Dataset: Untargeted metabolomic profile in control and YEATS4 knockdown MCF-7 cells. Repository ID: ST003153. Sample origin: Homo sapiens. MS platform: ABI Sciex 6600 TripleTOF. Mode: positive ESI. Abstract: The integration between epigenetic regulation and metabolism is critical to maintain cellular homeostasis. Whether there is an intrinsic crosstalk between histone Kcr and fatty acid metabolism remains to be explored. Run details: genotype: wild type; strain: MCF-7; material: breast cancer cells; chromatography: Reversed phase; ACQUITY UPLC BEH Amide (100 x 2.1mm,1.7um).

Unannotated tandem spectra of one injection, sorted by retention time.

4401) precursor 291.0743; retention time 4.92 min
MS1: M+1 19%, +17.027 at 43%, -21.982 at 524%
43.9453; 857 / 44.9639; 1000 / 80.0541; 1000 / 98.8661; 1000 / 101.9714; 1000 /
106.0344; 1000 / 113.8745; 1000 / 116.0776; 1000 / 117.0730; 1000 / 124.0768; 1000 /
141.0684; 1000 / 159.0419; 1000 / 165.9820; 1000 / 174.0239; 857 / 176.0561; 857 /
177.0290; 857 / 178.1227; 857 / 178.9038; 857 / 182.0322; 857 / 227.1184; 1000 /
261.0400; 1000 / 269.9729; 1000

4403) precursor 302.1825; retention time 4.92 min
60.0786; 119 / 70.0669; 1000 / 70.9934; 119 / 72.0846; 239 / 81.0708; 119 /
86.1044; 119 / 102.0892; 119 / 104.1155; 358 / 106.1169; 119 / 116.0761; 239 /
117.0548; 119 / 125.0053; 358 / 128.9580; 239 / 138.1261; 119 / 147.9900; 239 /
159.1482; 358 / 163.0080; 119 / 169.1456; 477 / 171.1125; 119 / 184.0838; 597 /
186.0818; 239 / 220.0369; 239

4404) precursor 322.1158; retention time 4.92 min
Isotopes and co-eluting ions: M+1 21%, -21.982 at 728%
70.0669; 600 / 72.0882; 200 / 76.0282; 200 / 86.0992; 600 / 98.9612; 200 /
102.0636; 200 / 104.1083; 1000 / 108.1343; 200 / 117.0563; 200 / 120.0863; 400 /
130.0520; 400 / 146.9847; 800 / 147.9541; 200 / 152.1320; 200 / 175.1269; 200 /
202.0281; 400 / 263.0443; 800 / 264.1920; 200 / 280.1064; 200 / 287.1738; 200 /
305.1906; 200 / 319.3353; 200

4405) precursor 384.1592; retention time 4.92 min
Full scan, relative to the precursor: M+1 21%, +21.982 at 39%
116.0731; 43 / 135.1053; 43 / 154.0238; 130 / 167.9050; 43 / 184.0533; 43 /
192.0723; 43 / 223.0806; 43 / 225.0834; 43 / 245.1697; 43 / 246.8957; 37 /
247.1608; 37 / 249.8725; 37 / 250.9244; 37 / 251.0869; 43 / 253.1041; 87 /
263.0306; 43 / 269.0915; 1000 / 287.0952; 87 / 304.1701; 43 / 324.0287; 43 /
343.0898; 43 / 380.4028; 43

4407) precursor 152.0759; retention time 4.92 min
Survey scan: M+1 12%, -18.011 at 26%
40.0626; 141 / 46.0332; 141 / 47.9590; 141 / 50.0763; 141 / 56.0526; 992 /
57.0694; 141 / 57.9690; 141 / 58.0707; 141 / 59.0007; 141 / 61.0103; 141 /
63.0067; 1000 / 65.0363; 165 / 66.0489; 141 / 66.9819; 141 / 74.0234; 329 /
79.0563; 165 / 80.1082; 165 / 80.9823; 165 / 95.0141; 165 / 106.0692; 329 /
107.0775; 659 / 134.0603; 329

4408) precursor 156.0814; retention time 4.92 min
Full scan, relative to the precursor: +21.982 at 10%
42.0398; 31 / 55.0419; 36 / 56.0516; 72 / 56.9675; 72 / 63.0078; 72 /
66.0329; 36 / 68.0524; 108 / 70.9579; 36 / 72.9379; 36 / 81.0468; 72 /
82.0519; 250 / 83.0620; 383 / 85.0799; 36 / 93.0490; 238 / 95.0662; 108 /
96.0443; 36 / 97.0510; 36 / 105.0454; 36 / 110.0736; 1000 / 111.0518; 36 /
119.0751; 36 / 124.0800; 36

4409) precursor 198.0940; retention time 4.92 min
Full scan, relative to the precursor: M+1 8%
83.0620; 96 / 93.0463; 74 / 95.0634; 51 / 98.9794; 72 / 110.0736; 1000 /
156.0801; 45

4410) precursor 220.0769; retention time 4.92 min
46.0704; 59 / 83.0607; 178 / 84.0460; 59 / 85.0306; 59 / 87.0459; 59 /
90.0584; 59 / 93.0463; 59 / 95.0470; 59 / 98.9808; 178 / 110.0750; 1000 /
134.0734; 59 / 136.1135; 118 / 144.9575; 59 / 152.0888; 59 / 156.0836; 118 /
157.0860; 59 / 174.1130; 59 / 176.9880; 59 / 177.1526; 118 / 185.0806; 59 /
187.0013; 59 / 206.0149; 59

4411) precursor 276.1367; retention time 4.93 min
57.0673; 333 / 67.0625; 333 / 69.0683; 667 / 71.9547; 333 / 72.0811; 333 /
76.0270; 333 / 85.0280; 333 / 93.0761; 333 / 97.0108; 667 / 98.9780; 1000 /
105.0037; 667 / 107.0833; 333 / 111.0503; 667 / 120.1094; 667 / 130.0713; 333 /
132.0179; 333 / 136.1119; 333 / 137.0991; 333 / 151.0558; 333 / 154.1321; 333 /
156.0345; 1000 / 212.1170; 667

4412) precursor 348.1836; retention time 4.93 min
57.0694; 138 / 59.0828; 138 / 60.0569; 138 / 61.0147; 138 / 70.0693; 276 /
71.0870; 138 / 97.0330; 415 / 98.9836; 276 / 104.0582; 138 / 112.0954; 138 /
114.9539; 138 / 115.1182; 138 / 116.0731; 276 / 130.1017; 276 / 136.0660; 691 /
138.0750; 138 / 146.0645; 1000 / 157.1107; 276 / 158.0987; 276 / 175.1344; 415 /
271.1196; 276 / 348.1849; 691

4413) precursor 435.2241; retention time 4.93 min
70.0752; 155 / 74.0669; 155 / 102.0608; 310 / 116.0747; 1000 / 185.0997; 155 /
213.0924; 155 / 242.1228; 310 / 256.1002; 155 / 257.9364; 133 / 259.0843; 133 /
259.9469; 133 / 284.1479; 155 / 302.1418; 155 / 304.0453; 155 / 320.1271; 310 /
326.0711; 155 / 331.0334; 155 / 348.1665; 155 / 375.0468; 155 / 378.6836; 310 /
402.3315; 155 / 433.2963; 155

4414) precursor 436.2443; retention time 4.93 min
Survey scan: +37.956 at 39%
60.0460; 250 / 116.0747; 500 / 117.0807; 250 / 126.0572; 1000 / 138.0618; 250 /
144.0688; 500 / 162.0227; 250 / 183.0557; 250 / 186.0896; 500 / 204.0950; 500 /
204.9612; 250 / 233.1605; 500 / 255.1362; 250 / 271.0918; 250 / 275.8001; 214 /
278.9224; 214 / 280.8150; 214 / 285.1366; 250 / 319.1221; 500 / 321.0808; 250 /
384.7930; 250 / 411.2487; 250

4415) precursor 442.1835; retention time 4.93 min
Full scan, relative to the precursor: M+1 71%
59.0515; 250 / 70.0681; 750 / 109.9571; 250 / 115.8386; 250 / 116.0777; 1000 /
117.0776; 250 / 233.1455; 250 / 241.0721; 500 / 247.1477; 250 / 280.0431; 250 /
293.0265; 250 / 316.8065; 250 / 324.9960; 250 / 327.0540; 250 / 340.0770; 250 /
344.0460; 250 / 364.0890; 250 / 367.8799; 250 / 384.1647; 250 / 394.1619; 250 /
401.0555; 250 / 442.1790; 750

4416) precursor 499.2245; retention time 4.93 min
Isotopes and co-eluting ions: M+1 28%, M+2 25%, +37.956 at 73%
60.0449; 143 / 120.0925; 143 / 136.0807; 1000 / 169.0671; 143 / 184.0877; 287 /
190.0928; 143 / 195.0934; 143 / 205.0739; 143 / 211.1581; 143 / 213.0883; 143 /
223.1332; 287 / 229.2436; 143 / 251.1160; 143 / 257.8326; 143 / 269.1032; 287 /
283.1987; 143 / 287.0739; 143 / 290.9612; 143 / 304.1409; 143 / 366.1783; 287 /
384.1537; 287 / 422.1645; 287

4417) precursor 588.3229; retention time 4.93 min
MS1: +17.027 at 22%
104.8568; 500 / 105.9389; 500 / 116.0716; 500 / 133.9416; 500 / 152.9774; 500 /
162.1855; 500 / 231.0708; 500 / 235.9046; 500 / 247.1388; 500 / 251.1160; 500 /
286.0581; 500 / 288.2371; 500 / 329.1618; 1000 / 343.7202; 500 / 368.3760; 500 /
406.0781; 500 / 413.0748; 500 / 435.0856; 500 / 446.1746; 500 / 473.1326; 500 /
499.2628; 500 / 506.1350; 500

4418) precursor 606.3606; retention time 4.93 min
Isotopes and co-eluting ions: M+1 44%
92.9907; 1000 / 123.0568; 500 / 125.8301; 500 / 126.1251; 500 / 150.9954; 500 /
170.0425; 500 / 186.2104; 500 / 194.8265; 500 / 204.9069; 500 / 255.3136; 500 /
256.0260; 500 / 301.0142; 500 / 378.0412; 500 / 391.9579; 500 / 407.4046; 500 /
439.5292; 428 / 482.2953; 500 / 489.0627; 500 / 528.0892; 500 / 547.9898; 500 /
588.2271; 500 / 588.3395; 500

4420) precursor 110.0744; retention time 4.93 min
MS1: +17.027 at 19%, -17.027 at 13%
41.0399; 857 / 42.0362; 857 / 44.0097; 857 / 44.9300; 857 / 45.0478; 857 /
47.9356; 857 / 48.9647; 857 / 50.0315; 857 / 54.9095; 857 / 56.0526; 1000 /
65.0443; 857 / 65.8857; 1000 / 66.0352; 1000 / 67.0406; 1000 / 68.0559; 857 /
71.9559; 857 / 73.9931; 857 / 75.0060; 857 / 78.1120; 857 / 80.9937; 857 /
82.9531; 857 / 93.0490; 1000

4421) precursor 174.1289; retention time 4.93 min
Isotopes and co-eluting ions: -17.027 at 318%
43.0186; 63 / 45.0355; 125 / 46.0665; 654 / 56.9442; 63 / 58.0642; 63 /
58.9975; 125 / 62.0056; 63 / 69.0332; 125 / 70.0658; 526 / 71.0622; 313 /
84.0357; 63 / 86.0614; 125 / 87.0446; 402 / 88.0954; 63 / 99.0437; 63 /
101.0186; 1000 / 104.0195; 63 / 111.0503; 63 / 116.0747; 125 / 128.0357; 125 /
129.1018; 63 / 171.0648; 63

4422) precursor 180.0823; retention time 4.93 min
40.0004; 214 / 41.0408; 250 / 45.0365; 500 / 56.9665; 1000 / 69.0391; 250 /
79.9573; 214 / 85.0267; 250 / 91.0374; 250 / 101.0186; 250 / 108.0877; 500 /
110.0736; 250 / 119.0720; 250 / 120.0894; 250 / 121.0755; 250 / 122.1232; 214 /
134.1010; 250 / 137.0530; 250 / 156.8518; 250 / 162.0889; 250 / 163.9641; 250 /
168.8990; 250 / 180.0845; 250

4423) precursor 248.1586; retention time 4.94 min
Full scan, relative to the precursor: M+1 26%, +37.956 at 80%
45.0299; 200 / 59.0504; 200 / 70.0658; 400 / 81.9997; 200 / 85.0319; 1000 /
103.0414; 400 / 105.9577; 200 / 116.0686; 200 / 133.9644; 200 / 145.9490; 200 /
146.9235; 400 / 149.9730; 200 / 178.1716; 171 / 179.7866; 171 / 181.1043; 200 /
182.0512; 171 / 192.2321; 200 / 201.1782; 200 / 202.0802; 200 / 205.1846; 200 /
205.9866; 200 / 208.0025; 200

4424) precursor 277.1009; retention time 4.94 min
76.0258; 500 / 85.0254; 500 / 98.9780; 1000 / 102.1347; 500 / 105.8999; 500 /
110.0603; 500 / 115.0519; 500 / 116.0762; 500 / 129.9847; 500 / 136.0119; 500 /
139.0096; 500 / 140.0189; 1000 / 144.1042; 1000 / 157.0508; 500 / 158.0298; 500 /
160.9084; 500 / 173.1519; 500 / 188.1254; 500 / 191.9146; 500 / 195.0286; 500 /
203.0683; 500 / 248.1584; 500

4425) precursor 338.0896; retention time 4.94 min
60.0852; 107 / 70.0646; 53 / 71.0716; 107 / 73.9327; 53 / 86.0966; 214 /
98.9780; 53 / 104.1098; 1000 / 155.0984; 53 / 158.0846; 107 / 162.9776; 53 /
177.9747; 53 / 200.1112; 53 / 220.0266; 53 / 221.2792; 53 / 222.0324; 46 /
222.1958; 46 / 223.8623; 46 / 228.2148; 46 / 230.1445; 53 / 245.1940; 53 /
279.0069; 53 / 313.2147; 53

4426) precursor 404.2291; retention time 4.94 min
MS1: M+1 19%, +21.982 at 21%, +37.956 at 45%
42.0380; 60 / 86.0979; 1000 / 103.9249; 60 / 106.0532; 120 / 129.0682; 179 /
141.0668; 120 / 143.1291; 120 / 147.0751; 60 / 149.0039; 60 / 152.0195; 60 /
171.1163; 60 / 173.0298; 60 / 184.0973; 60 / 186.0953; 239 / 197.1303; 60 /
200.1490; 60 / 201.1204; 60 / 219.1499; 60 / 230.8123; 60 / 255.1048; 60 /
262.7118; 60 / 271.1844; 179

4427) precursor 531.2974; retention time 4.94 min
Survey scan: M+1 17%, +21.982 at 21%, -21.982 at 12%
116.0777; 333 / 145.8421; 333 / 171.1181; 333 / 186.0877; 667 / 191.9906; 333 /
201.8166; 333 / 202.2001; 333 / 203.0964; 667 / 223.0849; 333 / 228.1427; 667 /
244.1037; 333 / 301.1971; 333 / 304.1678; 333 / 307.7273; 333 / 308.1194; 333 /
329.1949; 667 / 352.1771; 333 / 353.1906; 333 / 363.1912; 333 / 368.0686; 667 /
398.2348; 667 / 416.2313; 1000

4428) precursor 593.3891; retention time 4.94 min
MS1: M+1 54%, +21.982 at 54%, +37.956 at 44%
51.9675; 250 / 137.0760; 250 / 149.9317; 250 / 213.1272; 1000 / 268.1680; 250 /
275.2076; 250 / 282.7708; 250 / 310.2248; 250 / 316.3515; 250 / 353.2487; 250 /
375.0768; 250 / 381.2560; 500 / 383.9224; 250 / 393.1859; 250 / 399.8378; 250 /
401.8271; 250 / 465.0331; 250 / 476.0258; 250 / 478.0455; 250 / 495.2701; 250 /
513.2994; 250 / 557.5753; 250

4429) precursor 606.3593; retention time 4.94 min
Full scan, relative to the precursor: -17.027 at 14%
78.9189; 33 / 81.9628; 33 / 87.0132; 33 / 213.1313; 33 / 247.0151; 33 /
304.1924; 33 / 325.0112; 33 / 341.2001; 33 / 374.3015; 33 / 394.1172; 33 /
427.6803; 33 / 443.3856; 33 / 449.3745; 33 / 482.2182; 33 / 492.1381; 33 /
508.1415; 33 / 512.7964; 33 / 513.0925; 33 / 519.0530; 33 / 519.9852; 33 /
588.3361; 66 / 606.3547; 1000

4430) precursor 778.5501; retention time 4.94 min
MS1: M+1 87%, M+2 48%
55.9023; 89 / 70.0670; 178 / 97.9113; 89 / 116.0762; 1000 / 125.0745; 89 /
152.8627; 89 / 182.8162; 89 / 185.8194; 89 / 232.8473; 89 / 311.8458; 89 /
343.2280; 89 / 347.8310; 89 / 376.1772; 89 / 394.7340; 89 / 561.8211; 89 /
606.2025; 89 / 606.3547; 446 / 607.3899; 89 / 620.9380; 89 / 650.1799; 89 /
663.4812; 178 / 778.5429; 178

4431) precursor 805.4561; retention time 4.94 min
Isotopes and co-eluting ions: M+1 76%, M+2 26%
71.0195; 500 / 116.0747; 1000 / 153.8792; 500 / 180.0166; 500 / 191.9828; 1000 /
203.1424; 500 / 250.9847; 500 / 374.2308; 500 / 473.5729; 500 / 487.0849; 500 /
528.6028; 500 / 532.1080; 500 / 594.9199; 500 / 599.4119; 500 / 605.7147; 500 /
657.3163; 500 / 661.6110; 500 / 663.4233; 500 / 707.0527; 500 / 714.7906; 500 /
761.9625; 500 / 766.7533; 500

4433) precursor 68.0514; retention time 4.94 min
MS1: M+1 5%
41.0407; 1000 / 42.0353; 667 / 43.9127; 286 / 44.4424; 333 / 45.0101; 286 /
46.0608; 286 / 46.9165; 286 / 49.1488; 286 / 50.2166; 286 / 51.4863; 286 /
52.8383; 286 / 53.0039; 286 / 53.1719; 286 / 57.4575; 286 / 58.5837; 286 /
59.1314; 286 / 59.7968; 286 / 60.1484; 286 / 60.6201; 286 / 61.6619; 286 /
62.0642; 286 / 63.8966; 286

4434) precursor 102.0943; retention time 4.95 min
41.0407; 55 / 42.0362; 110 / 43.0205; 55 / 46.9935; 55 / 56.0505; 55 /
58.0653; 1000 / 59.0731; 242 / 72.0500; 55 / 86.0640; 55 / 87.0734; 55 /
102.0963; 55
